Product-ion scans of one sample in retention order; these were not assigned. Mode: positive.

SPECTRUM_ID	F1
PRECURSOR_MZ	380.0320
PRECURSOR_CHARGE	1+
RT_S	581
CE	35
mz        RA
311.970   100
//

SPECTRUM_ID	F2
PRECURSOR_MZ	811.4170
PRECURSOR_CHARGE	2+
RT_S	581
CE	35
mz        RA
666.183   14
680.217   46
680.882   11
722.839   13
736.330   14
736.991   100
788.524   18
793.598   10
1164.651  9
1165.554  16
//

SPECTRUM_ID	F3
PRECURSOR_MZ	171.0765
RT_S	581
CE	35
mz        RA
89.061    100
101.105   3
107.097   3
111.010   2
125.081   6
139.037   3
153.177   23
//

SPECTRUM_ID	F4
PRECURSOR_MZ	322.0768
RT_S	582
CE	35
mz        RA
130.097   100
193.128   6
265.284   2
276.084   5
304.027   6
//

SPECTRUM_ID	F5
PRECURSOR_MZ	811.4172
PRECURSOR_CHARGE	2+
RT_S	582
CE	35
mz        RA
666.283   9
680.398   44
722.934   11
728.134   6
736.931   100
788.299   11
793.596   9
1066.501  7
1165.504  17
1222.600  6
//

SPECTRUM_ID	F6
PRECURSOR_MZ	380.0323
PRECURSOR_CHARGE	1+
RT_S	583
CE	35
mz        RA
311.984   100
//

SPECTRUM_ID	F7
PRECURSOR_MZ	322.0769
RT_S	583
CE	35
mz        RA
130.101   100
176.073   4
193.169   6
276.091   2
304.250   5
//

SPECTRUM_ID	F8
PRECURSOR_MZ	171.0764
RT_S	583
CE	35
mz        RA
72.103    86
99.116    14
101.028   13
109.123   36
112.115   9
125.079   41
127.137   51
129.140   18
143.177   47
153.064   100
//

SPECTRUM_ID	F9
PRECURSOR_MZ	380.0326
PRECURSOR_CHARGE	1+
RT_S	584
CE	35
mz        RA
311.973   100
//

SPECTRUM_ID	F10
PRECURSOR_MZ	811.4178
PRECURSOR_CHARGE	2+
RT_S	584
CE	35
mz        RA
666.507   15
680.234   51
681.036   14
722.965   15
736.757   100
737.484   33
788.532   22
1164.444  9
1165.506  20
1222.484  10
//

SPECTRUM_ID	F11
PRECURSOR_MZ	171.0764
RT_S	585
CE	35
mz        RA
89.120    100
125.027   4
127.112   2
129.151   2
139.138   4
143.184   5
152.993   14
//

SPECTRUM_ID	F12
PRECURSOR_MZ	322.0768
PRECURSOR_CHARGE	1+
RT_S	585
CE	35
mz        RA
130.102   100
176.034   3
193.153   6
304.136   4
//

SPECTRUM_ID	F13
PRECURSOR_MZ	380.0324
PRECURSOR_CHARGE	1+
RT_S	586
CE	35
mz        RA
310.920   3
311.946   100
//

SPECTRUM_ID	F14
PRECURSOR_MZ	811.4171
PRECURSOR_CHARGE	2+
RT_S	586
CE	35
mz        RA
666.176   15
680.223   55
680.943   16
722.789   15
736.715   100
737.501   41
788.287   17
788.972   14
1066.446  11
1165.522  25
//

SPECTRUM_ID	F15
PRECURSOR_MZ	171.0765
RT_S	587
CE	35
mz        RA
89.025    100
96.907    3
99.112    4
101.030   3
124.999   4
127.099   4
129.998   2
139.119   3
153.159   19
154.177   4
//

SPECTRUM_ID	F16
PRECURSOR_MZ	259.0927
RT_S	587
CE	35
mz        RA
130.125   100
175.227   9
//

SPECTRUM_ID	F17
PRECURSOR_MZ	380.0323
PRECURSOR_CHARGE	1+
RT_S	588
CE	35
mz        RA
311.919   100
//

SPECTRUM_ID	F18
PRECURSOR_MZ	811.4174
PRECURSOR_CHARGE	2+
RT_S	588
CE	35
mz        RA
666.370   16
679.814   9
680.493   50
722.940   13
736.781   100
737.496   30
788.499   28
793.629   10
1165.545  16
1222.468  10
//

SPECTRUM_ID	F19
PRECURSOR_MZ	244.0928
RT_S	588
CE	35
mz        RA
112.057   100
//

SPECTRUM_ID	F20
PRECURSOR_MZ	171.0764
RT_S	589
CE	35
mz        RA
72.103    70
97.020    24
99.026    32
111.153   16
127.106   25
129.088   35
148.067   19
153.174   100
154.119   19
162.133   11
//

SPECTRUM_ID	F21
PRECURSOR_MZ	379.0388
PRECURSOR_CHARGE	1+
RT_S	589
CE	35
mz        RA
309.992   29
311.003   100
//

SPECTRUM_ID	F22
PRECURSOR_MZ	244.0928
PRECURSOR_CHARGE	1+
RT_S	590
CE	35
mz        RA
112.104   100
//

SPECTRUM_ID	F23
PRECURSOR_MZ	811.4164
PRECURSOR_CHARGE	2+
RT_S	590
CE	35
mz        RA
666.197   10
680.262   49
680.989   14
723.013   16
736.802   100
737.534   28
788.562   23
1066.426  9
1165.491  17
1222.508  8
//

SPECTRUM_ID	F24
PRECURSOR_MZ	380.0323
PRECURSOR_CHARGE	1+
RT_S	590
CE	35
mz        RA
311.924   100
//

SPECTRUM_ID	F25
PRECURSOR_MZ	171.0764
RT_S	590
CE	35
mz        RA
60.009    2
89.091    100
95.116    6
127.121   3
129.138   2
138.953   5
143.152   10
153.139   24
//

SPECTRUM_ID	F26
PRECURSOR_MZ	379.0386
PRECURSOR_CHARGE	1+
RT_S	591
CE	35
mz        RA
310.150   43
311.009   100
//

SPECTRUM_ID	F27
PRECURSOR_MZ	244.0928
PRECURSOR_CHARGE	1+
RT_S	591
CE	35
mz        RA
112.075   100
//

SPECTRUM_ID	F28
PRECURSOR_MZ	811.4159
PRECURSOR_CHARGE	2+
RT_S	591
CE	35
mz        RA
666.191   13
679.942   14
680.546   37
723.021   16
736.327   12
737.054   100
788.451   20
793.651   10
1066.414  9
1165.498  18
//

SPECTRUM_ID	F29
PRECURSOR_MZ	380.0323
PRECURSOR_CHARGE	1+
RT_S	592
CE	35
mz        RA
311.918   100
//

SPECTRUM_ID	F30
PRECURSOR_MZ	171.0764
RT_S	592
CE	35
mz        RA
67.003    19
73.070    22
87.032    20
99.123    18
127.047   22
129.173   30
135.105   18
139.151   20
153.089   100
154.175   39
//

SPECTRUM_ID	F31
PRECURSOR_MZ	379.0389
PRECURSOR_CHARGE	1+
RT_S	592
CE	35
mz        RA
309.961   34
310.944   100
//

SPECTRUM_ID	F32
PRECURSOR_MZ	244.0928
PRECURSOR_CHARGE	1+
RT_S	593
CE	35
mz        RA
112.097   100
//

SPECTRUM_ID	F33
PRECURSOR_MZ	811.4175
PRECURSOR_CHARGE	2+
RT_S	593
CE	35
mz        RA
666.198   11
680.231   53
681.090   21
722.792   12
736.782   100
737.475   35
788.486   24
793.868   13
1066.452  8
1165.566  21
//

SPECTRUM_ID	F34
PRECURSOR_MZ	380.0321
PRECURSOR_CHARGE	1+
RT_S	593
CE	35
mz        RA
311.956   100
//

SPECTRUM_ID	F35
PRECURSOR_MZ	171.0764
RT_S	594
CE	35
mz        RA
86.915    5
98.097    5
99.046    25
107.056   6
125.166   25
127.117   23
129.030   41
140.981   6
153.073   100
154.008   94
//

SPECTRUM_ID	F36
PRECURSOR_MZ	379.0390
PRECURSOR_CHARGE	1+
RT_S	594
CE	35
mz        RA
310.062   39
310.959   100
//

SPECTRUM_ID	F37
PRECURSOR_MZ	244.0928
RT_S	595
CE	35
mz        RA
112.046   100
//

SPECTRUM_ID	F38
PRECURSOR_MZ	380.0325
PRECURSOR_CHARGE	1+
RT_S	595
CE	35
mz        RA
311.957   100
//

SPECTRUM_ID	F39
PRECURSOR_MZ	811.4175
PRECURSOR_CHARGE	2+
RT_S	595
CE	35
mz        RA
666.236   7
680.258   39
681.115   9
723.003   11
736.918   100
788.310   14
789.053   8
793.639   8
1164.440  7
1165.490  18
//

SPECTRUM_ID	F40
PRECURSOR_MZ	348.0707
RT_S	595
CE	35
mz        RA
119.094   5
136.084   100
//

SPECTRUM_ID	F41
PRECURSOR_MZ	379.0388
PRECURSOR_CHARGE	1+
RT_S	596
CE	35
mz        RA
310.098   43
310.944   100
//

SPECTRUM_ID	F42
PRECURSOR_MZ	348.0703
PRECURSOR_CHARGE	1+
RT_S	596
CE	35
mz        RA
119.094   5
136.057   100
//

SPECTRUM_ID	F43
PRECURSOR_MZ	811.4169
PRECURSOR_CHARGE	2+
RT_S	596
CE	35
mz        RA
666.135   13
680.344   62
722.767   11
736.793   100
737.439   28
788.487   21
793.693   13
1164.446  12
1165.555  19
1222.580  11
//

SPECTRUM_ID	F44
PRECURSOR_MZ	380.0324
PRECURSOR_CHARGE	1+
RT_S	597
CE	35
mz        RA
311.921   100
//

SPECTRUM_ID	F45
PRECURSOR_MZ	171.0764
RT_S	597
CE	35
mz        RA
97.000    14
99.057    5
113.016   6
130.019   15
135.057   19
150.185   6
153.063   100
154.092   31
155.121   9
159.023   10
//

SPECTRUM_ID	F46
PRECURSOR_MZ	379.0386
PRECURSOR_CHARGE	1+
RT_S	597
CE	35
mz        RA
309.996   31
311.000   100
//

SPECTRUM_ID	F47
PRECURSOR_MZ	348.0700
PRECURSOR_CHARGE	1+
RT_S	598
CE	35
mz        RA
119.012   5
136.080   100
//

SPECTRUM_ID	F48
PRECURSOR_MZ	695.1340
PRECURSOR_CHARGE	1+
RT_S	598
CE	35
mz        RA
348.138   100
//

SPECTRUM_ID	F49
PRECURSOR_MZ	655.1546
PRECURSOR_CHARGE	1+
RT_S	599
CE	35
mz        RA
308.047   5
348.075   100
//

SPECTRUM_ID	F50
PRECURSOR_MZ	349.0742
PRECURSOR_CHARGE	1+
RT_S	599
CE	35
mz        RA
119.120   3
120.114   6
136.038   97
137.047   100
175.169   16
//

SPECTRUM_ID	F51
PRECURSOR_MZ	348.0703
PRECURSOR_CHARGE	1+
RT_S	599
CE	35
mz        RA
119.141   4
136.114   100
//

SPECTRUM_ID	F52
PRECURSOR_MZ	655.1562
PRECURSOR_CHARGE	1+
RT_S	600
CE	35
mz        RA
308.071   4
348.111   100
462.750   4
609.082   3
625.452   3
637.252   2
//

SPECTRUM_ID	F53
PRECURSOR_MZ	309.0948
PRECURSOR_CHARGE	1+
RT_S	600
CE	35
mz        RA
144.021   3
145.101   5
162.010   26
163.088   27
179.061   88
180.062   100
233.136   6
234.069   25
291.106   10
292.146   3
//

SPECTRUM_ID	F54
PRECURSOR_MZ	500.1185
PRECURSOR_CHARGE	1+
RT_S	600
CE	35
mz        RA
370.876   25
372.309   27
393.946   14
401.716   27
420.173   14
457.163   33
463.972   26
480.369   16
482.248   100
483.217   20
//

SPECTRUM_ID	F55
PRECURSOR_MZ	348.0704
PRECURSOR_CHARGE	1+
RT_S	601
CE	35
mz        RA
119.063   4
136.057   100
//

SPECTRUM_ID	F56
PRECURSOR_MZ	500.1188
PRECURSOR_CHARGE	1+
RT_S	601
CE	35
mz        RA
177.072   28
241.217   16
241.821   56
289.262   44
308.188   49
401.953   39
436.939   100
445.332   24
464.104   44
483.322   25
//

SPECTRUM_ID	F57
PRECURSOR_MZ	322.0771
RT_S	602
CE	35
mz        RA
130.059   100
//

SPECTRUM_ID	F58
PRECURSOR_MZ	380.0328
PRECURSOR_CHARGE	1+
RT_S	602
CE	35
mz        RA
311.979   100
//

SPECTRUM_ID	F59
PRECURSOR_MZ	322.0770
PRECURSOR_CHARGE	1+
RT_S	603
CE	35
mz        RA
130.036   100
//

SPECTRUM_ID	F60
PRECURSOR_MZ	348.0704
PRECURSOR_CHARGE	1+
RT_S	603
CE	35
mz        RA
119.148   4
136.079   100
//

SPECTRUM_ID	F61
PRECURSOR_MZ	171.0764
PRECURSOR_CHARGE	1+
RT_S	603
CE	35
mz        RA
56.902    38
66.979    15
73.016    7
85.045    13
96.996    16
111.135   8
125.050   38
129.082   50
139.144   16
153.157   100
//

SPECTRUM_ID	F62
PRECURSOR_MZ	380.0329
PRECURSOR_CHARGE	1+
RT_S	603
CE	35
mz        RA
311.897   100
//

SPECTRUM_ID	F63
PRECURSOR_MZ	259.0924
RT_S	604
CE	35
mz        RA
130.079   100
//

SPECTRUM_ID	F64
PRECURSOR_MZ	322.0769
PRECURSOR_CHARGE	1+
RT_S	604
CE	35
mz        RA
130.054   100
//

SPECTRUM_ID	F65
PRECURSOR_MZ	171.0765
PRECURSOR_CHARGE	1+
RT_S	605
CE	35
mz        RA
72.090    66
75.076    18
81.929    12
111.051   10
124.984   34
129.170   23
141.066   21
143.057   43
153.033   100
//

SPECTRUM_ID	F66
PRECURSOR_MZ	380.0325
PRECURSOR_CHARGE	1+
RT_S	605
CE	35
mz        RA
311.928   100
//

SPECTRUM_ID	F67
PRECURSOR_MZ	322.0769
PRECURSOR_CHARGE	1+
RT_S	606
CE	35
mz        RA
130.100   100
//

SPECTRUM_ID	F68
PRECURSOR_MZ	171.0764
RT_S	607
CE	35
mz        RA
72.082    51
99.081    62
101.009   16
111.100   14
125.106   69
134.933   67
138.965   25
143.005   86
153.144   100
//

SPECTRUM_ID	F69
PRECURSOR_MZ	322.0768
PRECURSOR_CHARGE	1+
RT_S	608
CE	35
mz        RA
130.087   100
303.988   2
//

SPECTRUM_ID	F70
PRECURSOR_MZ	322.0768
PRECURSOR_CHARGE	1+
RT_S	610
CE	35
mz        RA
130.069   100
304.086   2
//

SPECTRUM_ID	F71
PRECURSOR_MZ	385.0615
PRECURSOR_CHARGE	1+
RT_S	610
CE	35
mz        RA
129.047   12
139.097   11
146.991   7
157.005   11
175.058   46
193.030   100
367.144   8
//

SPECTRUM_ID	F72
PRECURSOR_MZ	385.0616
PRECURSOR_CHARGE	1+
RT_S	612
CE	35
mz        RA
129.025   23
139.110   5
147.026   14
157.027   4
174.969   49
192.968   100
366.305   4
367.301   3
//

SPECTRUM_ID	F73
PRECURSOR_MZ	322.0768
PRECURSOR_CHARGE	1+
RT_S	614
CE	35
mz        RA
130.082   100
304.094   2
//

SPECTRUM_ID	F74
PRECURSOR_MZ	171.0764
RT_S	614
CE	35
mz        RA
72.075    100
97.035    6
108.997   59
139.081   14
143.169   44
145.123   6
153.116   28
156.195   26
//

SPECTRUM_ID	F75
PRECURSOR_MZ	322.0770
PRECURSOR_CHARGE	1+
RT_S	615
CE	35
mz        RA
130.060   100
304.069   2
//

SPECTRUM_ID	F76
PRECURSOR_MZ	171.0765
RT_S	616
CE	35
mz        RA
66.998    8
111.092   5
115.018   4
127.102   36
128.961   18
130.170   8
143.047   15
153.087   100
154.073   12
156.807   14
//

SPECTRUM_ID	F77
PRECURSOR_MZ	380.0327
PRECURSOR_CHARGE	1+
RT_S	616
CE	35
mz        RA
311.925   100
//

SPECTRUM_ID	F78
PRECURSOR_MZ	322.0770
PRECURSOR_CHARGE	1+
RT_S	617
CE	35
mz        RA
130.079   100
//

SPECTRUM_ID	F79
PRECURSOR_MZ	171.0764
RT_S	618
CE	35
mz        RA
89.088    100
97.098    3
111.068   9
126.971   5
135.079   4
153.047   25
//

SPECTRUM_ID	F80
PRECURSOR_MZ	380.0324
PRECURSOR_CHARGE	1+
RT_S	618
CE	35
mz        RA
311.937   100
//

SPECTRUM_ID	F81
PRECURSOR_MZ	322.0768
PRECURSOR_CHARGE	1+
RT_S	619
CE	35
mz        RA
130.074   100
304.135   2
//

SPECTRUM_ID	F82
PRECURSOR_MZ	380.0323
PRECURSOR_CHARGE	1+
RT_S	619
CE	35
mz        RA
311.966   100
//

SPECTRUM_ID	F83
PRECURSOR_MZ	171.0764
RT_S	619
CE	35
mz        RA
99.079    6
100.990   10
107.067   5
114.934   4
127.143   34
135.058   6
143.161   19
153.138   100
154.155   12
//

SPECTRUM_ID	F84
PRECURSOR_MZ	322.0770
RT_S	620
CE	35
mz        RA
130.033   100
193.065   2
//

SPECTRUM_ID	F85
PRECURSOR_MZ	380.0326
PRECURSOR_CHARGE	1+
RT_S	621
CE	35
mz        RA
311.950   100
//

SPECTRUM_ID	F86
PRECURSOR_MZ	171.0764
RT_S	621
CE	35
mz        RA
70.963    9
100.932   17
124.925   8
126.061   6
127.078   10
129.150   33
143.166   20
148.837   12
153.044   100
154.147   35
//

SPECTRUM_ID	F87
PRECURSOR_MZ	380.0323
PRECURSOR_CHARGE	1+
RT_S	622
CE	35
mz        RA
311.894   100
//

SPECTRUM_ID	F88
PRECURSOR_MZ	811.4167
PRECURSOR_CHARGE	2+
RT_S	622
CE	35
mz        RA
666.218   13
680.176   45
680.965   18
722.748   12
736.778   100
737.491   35
788.317   16
793.588   12
1164.624  11
1165.584  16
//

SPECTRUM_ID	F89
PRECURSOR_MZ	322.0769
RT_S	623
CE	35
mz        RA
130.115   100
176.123   8
193.066   13
254.124   2
304.075   7
//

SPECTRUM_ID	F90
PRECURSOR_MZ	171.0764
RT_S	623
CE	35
mz        RA
73.089    8
96.958    6
99.096    2
106.973   9
113.051   3
129.167   26
153.117   100
//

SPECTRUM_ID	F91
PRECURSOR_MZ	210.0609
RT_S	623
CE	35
mz        RA
175.053   6
192.959   100
//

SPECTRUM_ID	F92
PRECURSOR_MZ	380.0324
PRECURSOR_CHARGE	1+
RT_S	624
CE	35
mz        RA
311.948   100
//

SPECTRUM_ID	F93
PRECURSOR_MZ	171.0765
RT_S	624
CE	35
mz        RA
71.009    7
72.036    49
86.086    18
125.142   15
128.136   9
130.086   11
135.155   13
143.181   47
153.078   100
162.146   51
//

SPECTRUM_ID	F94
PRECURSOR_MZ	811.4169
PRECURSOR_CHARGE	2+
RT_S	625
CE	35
mz        RA
666.482   10
680.370   54
722.994   13
736.918   100
788.535   18
794.056   6
1066.457  6
1164.540  7
1165.545  15
1222.474  7
//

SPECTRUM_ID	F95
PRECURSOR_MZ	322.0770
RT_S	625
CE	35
mz        RA
130.038   100
160.208   2
176.227   9
193.006   19
247.163   2
276.168   3
304.153   5
//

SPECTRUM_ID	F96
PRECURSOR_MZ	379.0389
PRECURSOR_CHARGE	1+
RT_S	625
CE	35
mz        RA
309.987   29
310.946   100
//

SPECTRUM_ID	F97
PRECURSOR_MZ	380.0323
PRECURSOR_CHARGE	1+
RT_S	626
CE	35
mz        RA
311.907   100
//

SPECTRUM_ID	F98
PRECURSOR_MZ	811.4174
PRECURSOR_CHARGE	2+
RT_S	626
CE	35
mz        RA
666.477   11
680.279   33
680.888   9
723.035   11
736.960   100
788.547   16
793.601   8
1066.442  6
1164.477  6
1165.533  14
//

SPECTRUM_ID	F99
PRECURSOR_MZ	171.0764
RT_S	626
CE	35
mz        RA
72.066    50
109.043   44
125.895   4
130.134   10
138.929   11
142.047   5
142.955   24
144.995   4
151.127   7
153.054   100
//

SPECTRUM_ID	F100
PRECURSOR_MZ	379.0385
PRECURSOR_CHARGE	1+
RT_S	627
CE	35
mz        RA
309.970   32
310.980   100
//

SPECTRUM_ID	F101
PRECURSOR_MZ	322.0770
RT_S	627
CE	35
mz        RA
130.070   100
176.109   11
193.111   26
276.042   8
304.189   7
305.279   2
//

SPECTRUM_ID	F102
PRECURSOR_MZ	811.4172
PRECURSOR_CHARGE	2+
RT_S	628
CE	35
mz        RA
666.281   10
680.249   46
681.006   14
722.772   12
736.925   100
788.306   14
789.057   9
793.506   12
1066.490  9
1165.486  18
//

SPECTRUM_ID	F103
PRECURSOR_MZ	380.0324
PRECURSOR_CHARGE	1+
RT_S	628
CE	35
mz        RA
311.929   100
//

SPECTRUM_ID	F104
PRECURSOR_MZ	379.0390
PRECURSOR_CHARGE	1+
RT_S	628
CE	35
mz        RA
310.013   31
310.974   100
//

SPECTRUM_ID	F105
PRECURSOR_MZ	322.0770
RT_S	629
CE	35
mz        RA
130.114   100
176.045   19
193.144   29
253.924   2
263.004   2
275.945   6
304.030   13
//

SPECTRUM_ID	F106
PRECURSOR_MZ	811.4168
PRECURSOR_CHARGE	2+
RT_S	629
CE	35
mz        RA
666.522   14
680.360   66
722.986   20
728.111   9
736.773   100
737.465   28
788.511   25
1066.468  9
1165.526  22
1222.501  9
//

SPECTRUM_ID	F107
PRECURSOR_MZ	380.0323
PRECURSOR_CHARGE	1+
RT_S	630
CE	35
mz        RA
311.987   100
//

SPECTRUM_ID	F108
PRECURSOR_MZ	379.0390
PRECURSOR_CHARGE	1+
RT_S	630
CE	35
mz        RA
309.995   32
310.995   100
//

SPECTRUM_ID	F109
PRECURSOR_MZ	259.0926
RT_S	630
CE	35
mz        RA
130.046   100
175.227   9
241.142   5
//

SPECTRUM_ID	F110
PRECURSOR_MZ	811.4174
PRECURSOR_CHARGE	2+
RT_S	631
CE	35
mz        RA
666.272   12
680.211   38
680.931   19
722.781   9
736.785   100
737.576   34
788.491   22
793.997   8
1164.635  10
1165.517  14
//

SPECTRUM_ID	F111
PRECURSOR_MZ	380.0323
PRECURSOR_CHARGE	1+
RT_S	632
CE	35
mz        RA
311.931   100
//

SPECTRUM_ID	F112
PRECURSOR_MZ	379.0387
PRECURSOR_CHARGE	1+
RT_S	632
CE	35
mz        RA
310.030   36
311.075   100
//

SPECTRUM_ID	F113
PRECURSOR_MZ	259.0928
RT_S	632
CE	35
mz        RA
84.106    3
130.075   100
175.107   9
241.114   3
//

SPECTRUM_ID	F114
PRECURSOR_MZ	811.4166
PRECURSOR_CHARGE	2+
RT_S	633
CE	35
mz        RA
666.222   16
680.199   45
680.946   22
722.816   13
736.726   100
737.480   33
788.605   21
793.258   8
1164.437  9
1165.518  20
//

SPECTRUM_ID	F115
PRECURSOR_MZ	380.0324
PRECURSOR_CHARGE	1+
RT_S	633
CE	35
mz        RA
311.971   100
//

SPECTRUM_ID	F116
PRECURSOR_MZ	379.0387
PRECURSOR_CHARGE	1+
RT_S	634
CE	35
mz        RA
309.933   30
310.935   100
//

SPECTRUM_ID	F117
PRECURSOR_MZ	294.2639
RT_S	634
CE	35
mz        RA
172.899   3
249.091   100
276.119   4
//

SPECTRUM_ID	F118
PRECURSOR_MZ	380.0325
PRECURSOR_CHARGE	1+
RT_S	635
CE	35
mz        RA
311.934   100
//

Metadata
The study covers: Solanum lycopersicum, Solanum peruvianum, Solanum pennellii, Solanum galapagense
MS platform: LTQ-FT (Thermo Fisher Scientific)
This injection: organism: Solanum lycopersicum; tissue: fruit; cultivar: Micro-Tom
Project: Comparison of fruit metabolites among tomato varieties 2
